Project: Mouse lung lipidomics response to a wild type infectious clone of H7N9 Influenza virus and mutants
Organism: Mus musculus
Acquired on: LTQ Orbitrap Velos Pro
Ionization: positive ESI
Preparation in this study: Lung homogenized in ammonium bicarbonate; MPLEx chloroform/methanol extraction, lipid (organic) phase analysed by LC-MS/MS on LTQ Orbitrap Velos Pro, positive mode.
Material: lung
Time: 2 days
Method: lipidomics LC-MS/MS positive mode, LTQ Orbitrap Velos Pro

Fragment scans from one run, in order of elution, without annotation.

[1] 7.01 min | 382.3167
103.0684 (100),
175.0127 (62),
220.1467 (7),
284.2850 (4),
303.1651 (3),
304.1507 (6),
309.2113 (3),
319.2085 (14),
321.9976 (4),
324.3639 (3),
337.1346 (41),
338.1560 (4),
339.8331 (7),
340.8954 (4),
345.9533 (4),
347.3158 (7),
364.1956 (35),
365.2590 (19)

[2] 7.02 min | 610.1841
149.0448 (16),
167.0549 (3),
221.0841 (26),
239.0948 (11),
266.9988 (5),
281.0511 (15),
285.0096 (29),
299.0616 (19),
344.9756 (5),
355.0697 (100),
400.9844 (11),
415.0365 (10),
418.9947 (7),
425.3257 (7)

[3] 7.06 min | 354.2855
103.0527 (100),
175.0921 (69),
266.9913 (2),
309.2219 (6),
336.3085 (10),
337.2308 (27)

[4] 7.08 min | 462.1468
169.2088 (2),
381.3297 (2),
399.2885 (10),
402.3054 (3),
404.3955 (2),
417.1894 (11),
427.3820 (3),
444.3036 (14),
445.1516 (100),
446.0982 (2)

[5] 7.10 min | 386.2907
85.0623 (27),
109.1213 (30),
144.1870 (7),
145.0580 (44),
165.1816 (37),
183.0984 (71),
189.2073 (24),
207.2112 (20),
243.2074 (8),
297.2934 (7),
309.3354 (11),
323.1931 (39),
326.1680 (9),
327.2840 (50),
341.2160 (100),
341.8275 (10),
368.1324 (25),
369.0425 (11)

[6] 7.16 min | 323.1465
123.1010 (5),
169.1256 (8),
179.0625 (4),
183.1070 (8),
207.1165 (5),
211.1382 (5),
239.2474 (6),
243.1208 (6),
249.2499 (9),
251.0921 (10),
263.1172 (9),
265.0953 (16),
277.1882 (14),
278.2452 (26),
287.2028 (14),
291.2121 (8),
305.1225 (100),
305.9978 (17)

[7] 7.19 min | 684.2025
149.0448 (32),
167.0545 (7),
221.0841 (38),
223.0623 (5),
225.0425 (28),
239.0949 (18),
267.0011 (3),
281.0509 (13),
285.0096 (21),
299.0618 (17),
341.0181 (68),
355.0699 (62),
359.0285 (100),
400.9869 (9),
415.0400 (3),
418.9927 (7),
429.0876 (33),
474.9983 (4)

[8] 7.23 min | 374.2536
93.1262 (20),
98.9795 (15),
98.9836 (22),
145.0499 (50),
202.8097 (18),
210.0117 (17),
256.3063 (18),
258.9440 (19),
281.1789 (18),
289.1335 (19),
313.2250 (18),
344.0826 (100),
359.1062 (78)

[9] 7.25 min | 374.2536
175.1534 (5),
201.1431 (7),
253.2367 (5),
269.1342 (6),
286.0476 (5),
293.2229 (13),
295.1333 (13),
297.2009 (7),
311.1247 (72),
314.2684 (13),
315.1790 (13),
316.2694 (9),
328.0146 (7),
329.2347 (100),
332.9789 (9),
356.2970 (49),
357.2774 (50),
374.2518 (17)

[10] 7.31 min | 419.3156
71.0390 (5),
127.0583 (64),
149.0253 (16),
167.0101 (5),
265.2313 (13),
273.9427 (4),
275.1566 (100),
293.1331 (47),
338.2844 (4),
356.2465 (8),
359.2412 (9),
361.2243 (8),
374.2314 (23),
375.1775 (6),
377.1815 (6),
383.2072 (7),
401.1978 (31),
402.2120 (16)

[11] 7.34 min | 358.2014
295.1731 (10),
313.0916 (100),
314.1301 (3),
340.3741 (6),
341.1564 (11)

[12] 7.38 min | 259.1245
91.1224 (12),
117.8417 (11),
122.1282 (13),
139.0769 (19),
164.0397 (9),
176.2070 (14),
183.2059 (27),
185.1646 (19),
198.9771 (20),
203.1659 (86),
212.1919 (10),
217.1139 (50),
218.0514 (100),
223.1766 (10),
227.2270 (33),
231.0724 (42),
241.1829 (98),
242.0595 (77)

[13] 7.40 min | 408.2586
111.0975 (7),
114.9202 (5),
123.0464 (12),
151.1612 (6),
157.1604 (7),
202.1846 (7),
278.2725 (9),
279.2704 (5),
295.2046 (6),
334.3756 (6),
345.1989 (35),
348.2819 (9),
349.1663 (13),
363.2654 (100),
373.2989 (11),
390.2508 (59),
391.1752 (18),
392.1534 (7)

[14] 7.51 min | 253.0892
98.9869 (3),
111.1279 (3),
121.1415 (3),
123.1266 (3),
125.1505 (4),
135.1606 (3),
137.1545 (3),
153.1067 (4),
169.0941 (7),
193.1478 (11),
195.1140 (25),
197.2083 (6),
207.1941 (12),
211.0089 (33),
211.9669 (3),
217.1495 (12),
221.2138 (8),
235.1910 (100)

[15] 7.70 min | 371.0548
111.0249 (6),
129.0021 (26),
147.0193 (22),
195.0155 (12),
241.0785 (30),
259.1799 (100),
268.2739 (9),
269.0708 (4),
295.0350 (5),
307.3386 (5),
311.1332 (7),
312.9336 (4),
325.2953 (7),
326.2681 (8),
329.0355 (52),
353.0888 (19),
354.2136 (5),
355.0887 (30)

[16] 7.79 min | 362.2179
99.0661 (50),
149.0864 (23),
193.0566 (4),
247.1752 (100),
251.3021 (4),
261.1916 (4),
265.1621 (22),
274.2574 (3),
281.0939 (6),
299.3226 (4),
300.3174 (5),
303.2227 (5),
305.0945 (8),
318.1366 (14),
321.3514 (8),
327.2212 (5),
345.2097 (42),
346.2490 (7)

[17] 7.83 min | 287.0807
138.9270 (2),
153.0555 (3),
175.0214 (3),
177.0412 (100),
177.7956 (6),
189.2137 (4),
205.0680 (7),
207.1089 (2),
227.1474 (7),
231.0889 (11),
241.1855 (4),
242.2363 (5),
245.0857 (7),
245.9171 (4),
251.2182 (3),
258.9885 (8),
269.1416 (55),
270.1867 (18)

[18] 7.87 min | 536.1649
147.0656 (5),
149.0450 (60),
167.0555 (11),
184.0737 (2),
221.0845 (12),
223.0637 (10),
225.0434 (4),
239.0949 (6),
281.0515 (86),
299.0620 (100),
326.9662 (6),
341.0181 (11),
344.9767 (24),
355.0698 (2),
359.0288 (16),
415.0369 (45),
503.1074 (3)

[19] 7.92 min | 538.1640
149.0449 (84),
150.0441 (15),
151.0416 (31),
167.0552 (13),
221.0836 (13),
223.0675 (12),
281.0512 (68),
282.0519 (31),
283.0483 (77),
299.0616 (73),
300.0621 (37),
301.0589 (100),
343.0167 (11),
344.9758 (17),
346.9740 (23),
361.0266 (16),
417.0355 (64),
433.1543 (12)

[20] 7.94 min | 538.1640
280.9677 (8),
281.9826 (7),
282.9930 (11),
465.1636 (4),
493.2438 (5),
504.4522 (4),
505.1234 (35),
519.5836 (2),
520.3788 (14),
521.1016 (100)

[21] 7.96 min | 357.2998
113.1463 (11),
114.9683 (51),
132.9868 (22),
185.1050 (6),
227.1057 (23),
245.1634 (100),
247.1499 (7),
266.8629 (5),
283.1826 (10),
294.0577 (7),
297.0602 (9),
312.2262 (25),
313.0491 (5),
315.8033 (9),
325.2685 (4),
329.2940 (4),
339.1668 (35),
340.2160 (14)

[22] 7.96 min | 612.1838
149.0448 (76),
151.0411 (20),
221.0841 (49),
223.0802 (23),
239.0951 (33),
281.0512 (31),
283.0486 (29),
285.0092 (96),
286.0097 (37),
287.0064 (83),
299.0620 (43),
301.0584 (26),
355.0697 (54),
356.0693 (47),
357.0684 (100),
402.9836 (28),
420.9937 (18),
423.0003 (22)

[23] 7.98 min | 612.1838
221.1548 (7),
283.0874 (6),
355.0442 (65),
356.0915 (38),
357.0435 (100),
357.9842 (4),
371.1334 (4),
373.1673 (9),
425.3477 (3),
427.3530 (6),
514.3627 (3),
549.3650 (5),
555.0805 (6),
556.2425 (15),
567.2557 (18),
579.2946 (10),
594.2461 (12),
595.1716 (16)

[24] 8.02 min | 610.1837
149.0448 (16),
167.0556 (3),
221.0841 (28),
239.0947 (13),
266.9986 (5),
281.0511 (15),
285.0096 (30),
299.0617 (19),
344.9743 (4),
355.0697 (100),
400.9847 (11),
415.0364 (10),
418.9958 (7),
425.3264 (5)

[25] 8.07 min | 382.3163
103.0322 (100),
175.0918 (30),
264.2354 (3),
270.1476 (3),
276.2845 (3),
285.1896 (2),
306.1614 (3),
319.2492 (9),
326.2927 (2),
337.1979 (32),
339.0181 (2),
347.3577 (6),
364.1975 (35),
365.1677 (8)

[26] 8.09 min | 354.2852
103.0658 (100),
175.0123 (76),
255.1856 (3),
291.2258 (2),
309.1830 (9),
336.2461 (11),
337.2162 (47)

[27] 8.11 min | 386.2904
83.0954 (7),
109.1062 (6),
145.1109 (9),
165.1529 (10),
169.1287 (10),
183.0855 (20),
189.1824 (18),
207.1211 (6),
295.1585 (6),
308.2309 (6),
309.1735 (10),
323.1593 (50),
327.2723 (24),
331.1450 (19),
341.2255 (100),
343.8190 (8),
368.2714 (49),
369.2055 (30)

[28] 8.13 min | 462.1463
169.0959 (2),
341.3798 (2),
399.1617 (7),
402.3486 (3),
404.1302 (3),
416.4558 (3),
417.3278 (13),
427.3399 (3),
443.4741 (5),
444.3736 (13),
445.1431 (100),
445.9586 (5)

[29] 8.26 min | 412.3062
85.0862 (16),
103.1160 (11),
121.1089 (12),
135.0168 (8),
144.9687 (21),
149.0435 (10),
175.1474 (9),
191.1786 (70),
209.2082 (31),
215.1737 (13),
233.2025 (10),
251.0778 (13),
335.3228 (14),
349.2316 (29),
353.2412 (40),
367.1819 (100),
394.2992 (40),
395.3050 (18)

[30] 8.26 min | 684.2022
147.0656 (4),
149.0449 (46),
167.0561 (9),
221.0845 (46),
223.0643 (7),
225.0430 (43),
239.0946 (19),
266.9983 (8),
281.0515 (21),
285.0101 (41),
299.0620 (17),
324.9869 (7),
341.0182 (63),
355.0701 (28),
359.0289 (100),
400.9857 (19),
418.9973 (9),
429.0904 (6)

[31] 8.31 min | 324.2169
123.0351 (2),
178.1793 (5),
235.1228 (3),
263.9868 (6),
265.2730 (5),
268.1787 (3),
278.1105 (2),
279.1056 (100),
289.2316 (2),
306.1433 (19),
307.1684 (15),
315.6932 (2)

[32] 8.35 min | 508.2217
122.0598 (11),
407.1458 (2),
421.3288 (13),
432.9225 (2),
433.9528 (3),
445.1340 (6),
463.1475 (100),
464.0128 (3),
465.1766 (5),
490.5640 (11),
499.4875 (2)

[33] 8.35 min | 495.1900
127.0155 (10),
147.1170 (3),
179.0466 (14),
181.0258 (32),
195.0414 (10),
209.0570 (8),
227.0464 (6),
239.0474 (2),
255.1705 (5),
257.0570 (3),
283.1090 (20),
313.1197 (55),
339.1723 (2),
369.1826 (94),
383.0648 (6),
433.1525 (2),
439.1278 (100),
495.1899 (69)

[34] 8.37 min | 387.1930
175.0155 (12),
176.0187 (6),
231.0779 (5),
232.0817 (5),
275.0681 (5),
276.0715 (7),
331.1307 (26),
332.1342 (100)

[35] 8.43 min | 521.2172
184.0376 (7),
195.0735 (7),
347.2337 (6),
391.2996 (15),
399.9850 (7),
402.2278 (10),
423.3303 (10),
456.8449 (10),
458.0664 (20),
461.1854 (18),
463.2197 (21),
465.2461 (23),
475.1598 (6),
476.1151 (18),
477.2068 (19),
502.3456 (21),
503.3928 (100),
504.2878 (11)

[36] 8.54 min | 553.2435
293.3675 (4),
372.1865 (4),
446.0830 (10),
455.4558 (7),
477.0932 (4),
489.7305 (5),
491.9352 (4),
493.1008 (3),
495.2093 (100),
496.1161 (4),
497.2323 (3),
507.3319 (5),
517.0822 (3),
518.2021 (4),
521.3347 (4),
534.7854 (9),
535.5059 (13),
536.2318 (10)

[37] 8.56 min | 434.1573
224.0436 (4),
279.0239 (7),
280.1258 (9),
321.0298 (13),
321.9851 (9),
322.8416 (14),
323.9496 (4),
336.1759 (7),
353.2481 (5),
371.2417 (9),
376.9507 (15),
378.1125 (17),
388.1260 (22),
389.1679 (100),
390.1983 (7),
398.2615 (5),
416.2948 (15),
417.3221 (4)

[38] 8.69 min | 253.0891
111.0686 (5),
135.0903 (5),
139.0607 (4),
153.1647 (4),
163.1411 (4),
166.1133 (3),
175.2029 (4),
177.0022 (5),
179.1367 (6),
193.0848 (9),
195.0535 (30),
197.0999 (6),
207.2244 (19),
209.0528 (6),
210.9539 (42),
217.1736 (33),
235.1407 (100),
236.0870 (4)

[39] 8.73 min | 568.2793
425.3010 (3),
426.1961 (3),
438.4032 (3),
463.3028 (7),
465.3222 (3),
481.1217 (6),
487.4105 (7),
495.1941 (100),
505.4013 (22),
508.3597 (3),
509.6502 (5),
510.3226 (3),
523.4587 (20),
529.3455 (5),
536.4377 (3),
550.4305 (32),
551.6619 (7),
560.1281 (4)

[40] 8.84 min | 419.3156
149.0232 (13),
189.0309 (25),
245.0934 (100),
301.1558 (15),
359.1597 (3),
404.1687 (3)

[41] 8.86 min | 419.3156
127.0969 (48),
149.0123 (8),
245.0140 (32),
247.0852 (4),
261.0622 (3),
265.2529 (10),
275.0354 (75),
293.1367 (30),
301.0939 (100),
301.9669 (5),
314.1655 (3),
356.2594 (4),
361.2419 (5),
363.0785 (11),
374.2538 (11),
375.1899 (6),
384.0688 (3),
401.2400 (19)

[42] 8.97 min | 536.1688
147.0655 (6),
149.0448 (61),
167.0551 (11),
184.0731 (6),
221.0838 (11),
223.0635 (9),
225.0425 (5),
239.0945 (6),
281.0510 (78),
299.0616 (100),
326.9652 (9),
341.0175 (10),
344.9762 (27),
355.0691 (3),
359.0282 (14),
415.0364 (39)

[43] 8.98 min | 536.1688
281.0204 (25),
503.0940 (35),
519.0941 (100),
519.6981 (3)

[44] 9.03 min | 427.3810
111.0801 (4),
129.0177 (18),
141.0600 (2),
269.1761 (100),
270.0139 (2),
287.2320 (28),
382.3187 (4),
409.2860 (8),
410.3361 (4)

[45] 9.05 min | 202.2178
98.0762 (3),
102.0873 (3),
120.0864 (6),
131.9700 (4),
142.1089 (100),
142.9883 (6),
143.9053 (3),
156.0137 (3),
157.1566 (3),
160.1042 (21),
160.9115 (82),
161.9906 (34),
174.1586 (10),
175.0484 (9),
184.0579 (69),
185.0797 (81),
185.8699 (9)

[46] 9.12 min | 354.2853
103.0453 (100),
175.0339 (71),
309.2415 (5),
336.2662 (9),
337.2196 (40)

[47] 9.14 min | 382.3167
103.0325 (100),
175.0475 (54),
284.2381 (3),
318.3623 (3),
319.2644 (9),
322.1709 (2),
323.1748 (3),
324.2780 (3),
337.1925 (28),
364.3497 (22),
365.2943 (7)

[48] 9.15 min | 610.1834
115.1230 (10),
149.0448 (44),
167.0552 (8),
221.0841 (56),
225.0426 (6),
239.0948 (26),
266.9985 (16),
268.9795 (4),
281.0512 (34),
285.0096 (100),
299.0617 (45),
344.9760 (15),
355.0696 (95),
359.0303 (4),
400.9845 (28),
415.0377 (8),
418.9956 (15),
425.3240 (4)

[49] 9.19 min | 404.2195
111.1216 (13),
157.2065 (11),
169.1226 (7),
203.2380 (8),
213.0992 (8),
223.2363 (8),
241.2056 (10),
281.1942 (8),
307.1538 (16),
323.2481 (16),
325.2215 (11),
341.0983 (100),
344.3198 (9),
359.0434 (84),
360.0433 (11),
369.2257 (23),
386.1969 (44),
387.1577 (44)

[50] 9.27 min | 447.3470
85.0623 (11),
99.1209 (7),
141.0523 (37),
273.1668 (45),
289.0270 (66),
297.2183 (5),
307.1752 (21),
311.2993 (6),
353.1662 (57),
354.1783 (6),
384.2337 (5),
391.1115 (100),
392.0946 (18),
401.3178 (7),
402.1582 (8),
429.2909 (23),
430.3254 (6),
431.1440 (52)

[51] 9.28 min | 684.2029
149.0448 (27),
167.0555 (5),
207.0321 (4),
221.0840 (35),
223.0626 (5),
225.0424 (28),
239.0949 (14),
266.9993 (6),
281.0507 (13),
285.0098 (22),
299.0609 (14),
341.0177 (70),
355.0693 (54),
359.0283 (100),
400.9834 (10),
418.9922 (6),
429.0881 (23),
475.0010 (7)

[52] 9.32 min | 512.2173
364.8528 (4),
384.2593 (3),
407.0802 (6),
408.1776 (3),
409.0986 (3),
421.3978 (4),
431.3089 (13),
449.4551 (20),
452.9792 (7),
466.7802 (7),
467.4561 (43),
468.4818 (4),
477.2171 (3),
482.1174 (5),
484.3781 (3),
494.3106 (35),
495.3725 (100),
503.3859 (3)

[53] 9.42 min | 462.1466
381.3334 (3),
399.3842 (12),
406.1756 (12),
417.2183 (10),
426.2414 (2),
443.4010 (3),
444.4856 (14),
445.1559 (100),
446.1172 (2)

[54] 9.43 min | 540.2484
103.0391 (5),
123.0795 (4),
133.0867 (6),
149.0449 (5),
151.0421 (4),
185.2001 (3),
195.0410 (9),
283.0487 (8),
299.0641 (4),
301.0580 (11),
302.0578 (5),
303.0561 (5),
313.1190 (11),
369.1828 (34),
383.0618 (5),
419.0325 (9),
439.1268 (61),
495.1897 (100)

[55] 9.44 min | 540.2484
283.1418 (2),
283.9900 (3),
452.1659 (3),
459.3149 (3),
473.7189 (2),
477.2352 (7),
478.0306 (2),
478.8125 (2),
495.2092 (100),
496.1030 (3),
504.3943 (2),
507.1652 (10),
522.2089 (15),
523.2914 (31)

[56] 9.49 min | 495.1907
195.1072 (9),
255.2203 (28),
369.3350 (15),
389.2138 (6),
413.2415 (5),
419.2625 (8),
432.3927 (9),
435.0149 (9),
437.3967 (15),
439.1364 (100),
440.1341 (16),
449.3713 (13),
450.2405 (36),
459.2452 (7),
476.5067 (10),
477.4354 (55),
478.3074 (11),
486.8115 (8)

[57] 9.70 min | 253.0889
123.1445 (5),
125.1321 (9),
141.1805 (4),
151.1656 (7),
155.1594 (4),
169.0387 (6),
175.1824 (6),
177.1224 (12),
183.1246 (12),
193.0610 (11),
195.0637 (25),
197.1801 (12),
207.1528 (17),
210.9608 (35),
217.2680 (22),
225.2408 (5),
235.1608 (100),
235.9815 (5)

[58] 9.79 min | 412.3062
175.2264 (11),
191.1973 (45),
209.2086 (17),
233.2693 (11),
251.1780 (22),
332.1310 (7),
335.2754 (18),
337.3364 (9),
349.4002 (32),
352.3447 (12),
353.2793 (40),
354.1782 (7),
355.0911 (7),
367.3415 (100),
370.1749 (6),
382.3636 (6),
394.1006 (31),
395.2430 (31)

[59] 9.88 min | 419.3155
71.0739 (8),
85.0984 (14),
127.0509 (65),
149.0636 (18),
275.1845 (100),
293.2194 (31),
314.1262 (4),
342.2380 (5),
345.4001 (5),
356.0623 (6),
361.1220 (9),
374.3012 (24),
375.3482 (4),
383.2949 (10),
387.2961 (6),
401.3163 (41),
402.2152 (10),
411.4472 (4)

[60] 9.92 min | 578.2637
239.2852 (4),
342.3994 (2),
361.3495 (5),
372.0752 (3),
393.1455 (8),
448.4489 (8),
449.1689 (100),
450.0875 (3),
480.3400 (7),
481.4894 (3),
490.4551 (3),
494.2758 (17),
497.3931 (4),
515.3948 (10),
518.2966 (3),
533.2296 (54),
560.2720 (12),
561.3641 (8)

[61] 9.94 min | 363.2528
99.0978 (53),
149.0067 (36),
167.1650 (4),
177.1161 (3),
231.2659 (4),
247.1271 (100),
257.1940 (5),
265.1625 (18),
303.2319 (9),
305.1096 (3),
306.0523 (4),
317.3558 (14),
318.2679 (5),
319.1247 (5),
321.2134 (5),
327.2955 (4),
345.1591 (40),
346.2419 (18)

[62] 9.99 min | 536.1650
147.0654 (6),
149.0448 (62),
167.0553 (13),
221.0842 (12),
223.0632 (11),
225.0429 (4),
239.0951 (5),
281.0511 (82),
299.0618 (100),
326.9654 (8),
341.0179 (11),
344.9761 (26),
355.0692 (3),
359.0281 (15),
415.0367 (40)

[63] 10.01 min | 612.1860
149.0448 (23),
221.0837 (34),
222.0851 (8),
223.0808 (13),
239.0953 (12),
281.0508 (17),
282.0508 (6),
283.0483 (8),
285.0092 (26),
286.0099 (10),
287.0065 (20),
299.0612 (17),
301.0581 (12),
355.0698 (65),
356.0702 (39),
357.0673 (100),
402.9841 (16),
417.0342 (9)

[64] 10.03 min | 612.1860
221.1189 (6),
222.1317 (3),
223.1206 (3),
281.0716 (5),
355.0769 (53),
356.0246 (37),
357.0549 (100),
357.8506 (4),
373.1094 (5),
531.4451 (3),
549.3420 (8),
556.3395 (3),
566.9470 (4),
567.5824 (5),
579.1994 (6),
594.5265 (21),
595.2125 (82),
604.0472 (5)

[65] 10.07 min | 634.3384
141.1098 (7),
449.3561 (6),
506.2696 (31),
520.1951 (67),
521.1931 (6),
532.1743 (15),
536.3939 (7),
551.2816 (23),
552.4291 (6),
553.4643 (6),
563.4067 (9),
565.3020 (100),
566.3900 (12),
576.3481 (7),
589.5187 (6),
616.4852 (13),
617.4383 (45),
626.2487 (6)

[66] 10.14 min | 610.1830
149.0447 (16),
167.0553 (3),
221.0840 (26),
239.0947 (11),
266.9991 (5),
281.0511 (16),
285.0097 (28),
299.0616 (17),
344.9755 (5),
355.0696 (100),
400.9843 (12),
415.0367 (8),
418.9950 (7),
425.3262 (6)

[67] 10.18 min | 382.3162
103.0568 (100),
175.1510 (49),
222.2011 (4),
265.1119 (2),
279.2701 (3),
307.1063 (3),
318.7786 (4),
319.3932 (7),
322.1653 (6),
324.1727 (4),
325.9413 (2),
336.0532 (3),
337.2663 (42),
347.0180 (3),
364.3153 (31),
365.2519 (28)

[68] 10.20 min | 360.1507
99.0807 (4),
135.0848 (9),
137.0495 (4),
156.9673 (7),
191.0405 (22),
247.2010 (4),
255.2202 (7),
284.1620 (6),
297.2580 (39),
300.0829 (9),
300.9755 (4),
312.0075 (4),
314.3820 (9),
315.1237 (100),
316.1505 (5),
325.1226 (6),
342.1720 (47),
343.1164 (34)

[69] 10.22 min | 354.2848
103.0714 (100),
175.0318 (70),
255.0898 (2),
291.2870 (2),
299.2426 (2),
309.2064 (10),
336.3535 (13),
337.2314 (39)

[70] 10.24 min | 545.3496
325.1991 (29),
351.0250 (28),
368.2585 (27),
413.3562 (51),
427.1437 (41),
428.2858 (23),
447.3422 (53),
449.2090 (43),
456.9870 (27),
463.2699 (27),
464.3328 (33),
469.2155 (38),
487.1854 (35),
489.3176 (44),
500.5099 (94),
523.3607 (24),
527.1129 (100),
528.2025 (67)

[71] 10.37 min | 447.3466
99.0527 (20),
141.0395 (77),
149.0180 (9),
211.0284 (5),
255.1714 (5),
273.1651 (100),
287.2908 (6),
289.0677 (97),
307.1299 (36),
311.2039 (22),
365.0528 (6),
384.2354 (11),
389.0619 (5),
391.1378 (5),
401.3730 (11),
402.2397 (6),
429.3307 (36),
430.9728 (82)

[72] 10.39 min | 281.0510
104.9981 (8),
141.1265 (5),
151.0142 (6),
153.1597 (8),
175.0630 (5),
183.1728 (7),
191.8124 (4),
219.1898 (5),
221.1051 (59),
223.1321 (10),
225.1854 (7),
235.1172 (9),
237.1415 (4),
239.2002 (8),
245.2461 (21),
249.1211 (4),
263.1937 (100),
264.2076 (5)

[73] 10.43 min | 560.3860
184.0457 (19),
261.1742 (11),
275.1131 (9),
343.3172 (11),
397.4679 (17),
461.2796 (33),
475.5477 (9),
481.1689 (12),
483.3055 (12),
487.3215 (25),
497.4281 (86),
500.3175 (16),
515.3441 (100),
518.3701 (11),
524.0178 (15),
542.3104 (65),
543.4489 (72),
551.0771 (10)

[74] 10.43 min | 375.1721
263.0468 (50),
319.1096 (100),
375.1723 (52)
